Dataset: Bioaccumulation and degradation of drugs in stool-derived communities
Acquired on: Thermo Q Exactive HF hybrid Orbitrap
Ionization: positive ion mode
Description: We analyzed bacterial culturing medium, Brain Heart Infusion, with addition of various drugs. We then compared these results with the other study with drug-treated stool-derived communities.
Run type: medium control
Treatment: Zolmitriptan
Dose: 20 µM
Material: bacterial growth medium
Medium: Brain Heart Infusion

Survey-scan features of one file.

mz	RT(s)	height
277.113	153	9.8e5
402.235	153	7.8e5
555.245	153	6.9e5
491.250	153	6.7e5
215.040	153	5.9e5
424.217	153	3.7e5
184.094	154	3.1e6
475.222	154	2.4e6
311.059	154	2.1e6
221.096	154	1.9e6
530.234	154	1.8e6
225.035	154	1.7e6
255.132	154	1.5e6
626.280	154	1.4e6
514.287	154	1.3e6
272.160	154	1.2e6
393.026	154	1.1e6
274.176	154	9.7e5
271.040	154	9.2e5
316.187	154	8.5e5
209.092	154	8.3e5
380.143	154	7.9e5
243.078	154	7.6e5
379.047	154	6.8e5
552.215	154	6.5e5
299.059	154	6.4e5
330.140	154	6.2e5
593.254	154	6.2e5
143.118	154	5.8e5
461.013	154	5.5e5
358.197	154	5.5e5
597.288	154	5.4e5
338.169	154	5.0e5
536.269	154	5.0e5
384.112	154	4.9e5
382.195	154	4.7e5
187.113	154	4.3e5
467.175	154	4.3e5
356.180	154	4.1e5
375.187	154	3.7e5
318.148	154	3.6e5
192.024	154	3.6e5
150.998	154	3.4e5
286.176	154	4.7e6
604.298	154	4.3e6
69.034	154	3.2e6
325.038	154	2.7e6
247.080	154	2.2e6
227.103	154	2.2e6
101.060	154	2.1e6
303.056	154	2.0e6
358.161	154	2.0e6
199.108	154	1.7e6
360.213	154	1.6e6
167.082	154	1.5e6
117.068	154	1.4e6
571.272	154	1.3e6
501.220	154	1.1e6
523.201	154	9.1e5
138.053	154	8.7e5
249.085	154	8.5e5
126.022	154	7.9e5
186.087	154	7.8e5
372.177	154	7.7e5
318.202	154	7.7e5
153.066	154	6.5e5
289.077	154	6.3e5
418.146	154	6.1e5
173.092	154	6.1e5
374.229	154	6.1e5
68.050	154	6.0e5
348.159	154	5.8e5
326.169	154	5.7e5
650.312	154	5.3e5
116.422	154	4.9e5
429.198	154	4.8e5
328.150	154	4.8e5
115.721	154	4.7e5
344.146	154	4.3e5
163.110	154	3.9e5
80.050	154	3.8e5
288.107	154	4.5e6
354.077	154	2.9e6
205.068	154	2.1e6
100.076	154	2.0e6
371.229	154	2.0e6
431.188	154	1.1e6
231.098	154	9.9e5
277.090	154	9.2e5
553.334	154	9.0e5
445.193	154	8.4e5
628.330	154	8.3e5
518.246	154	6.5e5
244.080	154	5.7e5
324.059	154	4.9e5
425.202	154	4.1e5
197.053	154	3.6e5
316.137	155	2.0e6
274.091	155	1.6e6
327.116	155	1.2e6
365.180	155	1.2e6
395.263	155	9.2e5
405.213	155	6.4e5
434.245	155	4.6e5
370.141	155	3.3e5
212.092	155	3.3e5
225.098	155	4.2e6
312.153	155	2.9e6
282.143	155	2.5e6
325.148	155	2.3e6
229.118	155	2.1e6
607.307	155	1.6e6
354.165	155	1.5e6
330.130	155	1.4e6
557.819	155	1.4e6
275.100	155	9.8e5
421.256	155	9.4e5
379.196	155	9.3e5
463.217	155	9.3e5
381.211	155	9.0e5
510.233	155	8.8e5
281.113	155	8.5e5
368.180	155	8.4e5
326.182	155	8.3e5
477.238	155	6.3e5
462.234	155	5.9e5
280.129	155	5.1e5
353.180	155	5.0e5
296.197	155	4.4e5
774.903	155	4.2e5
351.165	155	4.2e5
383.229	155	4.0e5
252.109	156	4.4e6
356.145	156	4.1e6
346.198	156	3.4e6
706.374	156	3.3e6
295.129	156	3.0e6
690.344	156	2.5e6
329.182	156	2.3e6
281.074	156	1.9e6
728.305	156	1.8e6
148.097	156	1.8e6
310.176	156	1.8e6
130.050	156	1.7e6
330.166	156	1.5e6
74.097	156	1.3e6
378.127	156	1.3e6
359.229	156	1.1e6
276.144	156	1.1e6
198.097	156	1.1e6
334.197	156	1.1e6
472.205	156	1.1e6
342.164	156	1.1e6
201.123	156	1.0e6
430.266	156	9.7e5
174.087	156	8.1e5
479.298	156	8.0e5
236.998	156	7.0e5
111.589	156	6.5e5
180.087	156	6.4e5
148.061	156	6.4e5
329.219	156	6.3e5
677.399	156	6.3e5
324.155	156	6.2e5
144.066	156	6.2e5
132.077	156	6.1e5
347.157	156	6.0e5
339.165	156	5.8e5
401.240	156	5.8e5
244.093	156	5.1e5
419.244	156	4.9e5
367.196	156	4.5e5
451.217	156	4.4e5
242.150	156	4.4e5
352.112	156	3.9e5
215.016	156	3.9e5
304.170	156	3.8e5
208.181	156	3.6e5
139.098	156	3.5e5
456.256	156	3.4e5
189.087	156	3.3e5
320.182	156	4.6e6
134.081	156	4.0e6
488.251	156	3.8e6
207.080	156	3.7e6
251.106	156	2.4e6
345.213	156	1.6e6
102.055	156	1.3e6
291.155	156	9.6e5
776.346	156	9.5e5
471.189	156	9.0e5
395.203	156	8.9e5
447.260	156	8.4e5
365.192	156	8.2e5
417.234	156	6.7e5
739.435	156	6.5e5
227.139	156	6.5e5
542.246	156	5.6e5
293.113	156	4.8e5
286.140	156	4.5e5
375.224	156	4.4e5
329.005	156	4.3e5
378.169	156	4.0e5
229.130	156	3.9e5
230.077	156	3.9e5
160.097	156	3.6e5
359.143	156	3.6e5
557.330	156	3.6e5
294.145	156	4.4e6
454.266	156	2.5e6
603.314	156	2.2e6
197.090	156	1.7e6
391.197	156	1.4e6
664.328	156	1.2e6
148.043	156	1.0e6
337.161	156	8.5e5
429.234	156	7.2e5
471.256	156	5.8e5
527.319	156	5.4e5
377.192	156	5.0e5
316.127	156	4.9e5
298.138	156	4.6e5
88.076	156	4.5e5
472.277	156	4.0e5
322.143	156	3.5e5
129.102	157	3.0e6
304.187	157	2.0e6
190.107	157	1.5e6
157.097	157	9.2e5
594.325	157	8.9e5
349.208	157	6.8e5
405.180	157	5.7e5
417.192	157	5.2e5
122.081	157	5.1e5
210.076	157	5.0e5
240.134	157	5.0e5
471.220	157	4.6e5
497.254	157	4.5e5
245.077	157	4.6e6
283.127	157	3.4e6
127.050	157	3.0e6
351.176	157	2.4e6
258.145	157	2.2e6
401.287	157	2.2e6
387.271	157	2.1e6
385.220	157	2.1e6
578.249	157	1.8e6
302.171	157	1.7e6
213.123	157	1.3e6
285.144	157	9.9e5
413.239	157	8.5e5
366.178	157	8.1e5
447.245	157	8.0e5
368.229	157	7.0e5
521.282	157	6.9e5
776.425	157	6.4e5
288.119	157	5.3e5
446.261	157	5.3e5
188.105	157	5.0e5
568.273	157	4.9e5
284.161	157	4.6e5
272.124	157	4.3e5
459.245	157	4.3e5
262.142	157	3.8e5
821.386	157	3.7e5
785.439	157	3.7e5
169.097	158	4.2e6
247.140	158	2.5e6
407.229	158	1.7e6
763.913	158	1.5e6
336.159	158	1.2e6
506.299	158	1.1e6
761.436	158	1.1e6
477.219	158	1.0e6
408.198	158	9.6e5
355.198	158	8.6e5
632.323	158	8.5e5
112.100	158	8.4e5
152.071	158	8.1e5
409.182	158	8.1e5
65.285	158	7.3e5
520.298	158	7.2e5
256.129	158	7.1e5
65.287	158	6.1e5
314.135	158	5.7e5
435.271	158	5.4e5
513.303	158	4.8e5
856.441	158	4.2e6
303.145	158	3.9e6
312.111	158	2.4e6
518.246	158	1.3e6
878.423	158	8.7e5
484.324	158	5.1e5
848.928	158	5.0e5
272.135	158	4.9e5
534.259	158	4.4e5
145.097	158	4.3e5
367.170	158	3.6e5
444.209	158	3.6e5
600.267	158	3.6e5
550.309	158	3.4e5
290.171	158	4.7e6
279.137	158	4.4e6
277.085	158	3.3e6
366.214	158	3.1e6
578.285	158	2.6e6
436.217	158	1.6e6
280.090	158	1.3e6
373.208	158	1.2e6
239.150	158	9.4e5
393.250	158	9.0e5
265.122	158	7.5e5
403.219	158	7.4e5
280.129	158	7.3e5
476.236	158	6.5e5
329.146	158	5.7e5
535.251	158	5.6e5
241.082	158	5.4e5
382.245	158	4.8e5
331.161	158	4.7e5
246.156	158	4.6e5
171.113	158	4.4e5
342.156	158	4.2e5
376.154	158	4.1e5
465.201	158	4.1e5
220.131	158	3.6e5
289.187	158	3.5e5
504.246	159	1.8e6
337.679	159	1.7e6
310.167	159	1.1e6
171.076	159	8.7e5
74.927	159	8.0e5
341.182	159	7.3e5
507.212	159	6.5e5
400.198	159	6.3e5
228.098	159	5.1e5
466.206	159	4.6e5
320.124	159	4.6e5
74.928	159	4.2e5
355.161	159	4.1e5
201.087	159	4.1e5
687.404	159	4.0e5
626.869	159	3.8e5
126.091	159	3.7e5
237.090	159	4.2e6
130.086	159	3.3e6
347.156	159	1.9e6
84.081	159	1.4e6
194.165	159	1.4e6
128.071	159	1.2e6
447.228	159	1.2e6
259.129	159	1.0e6
198.074	159	1.0e6
104.582	159	9.3e5
216.098	159	8.5e5
164.092	159	7.5e5
435.245	159	5.7e5
519.314	159	5.7e5
340.198	159	5.6e5
65.039	159	5.4e5
114.103	159	4.8e5
797.445	159	4.6e5
308.161	159	4.0e5
107.061	159	3.9e5
557.275	159	3.6e5
239.103	160	4.7e6
440.250	160	4.4e6
276.155	160	4.4e6
112.076	160	2.9e6
343.198	160	2.3e6
133.074	160	2.0e6
158.081	160	2.0e6
528.266	160	2.0e6
350.138	160	1.7e6
391.230	160	1.4e6
307.161	160	1.1e6
254.186	160	1.1e6
334.197	160	1.0e6
114.066	160	9.0e5
445.229	160	7.9e5
852.496	160	7.9e5
350.174	160	6.7e5
474.256	160	6.3e5
265.058	160	6.1e5
215.103	160	6.0e5
300.167	160	5.6e5
177.089	160	5.5e5
318.130	160	5.3e5
234.145	160	4.6e5
315.155	160	4.3e5
202.123	160	4.3e5
401.235	160	4.0e5
712.308	160	3.5e5
331.198	160	4.1e6
248.132	160	3.4e6
619.327	160	2.0e6
264.101	160	2.0e6
374.138	160	1.1e6
433.229	160	7.4e5
342.214	160	7.2e5
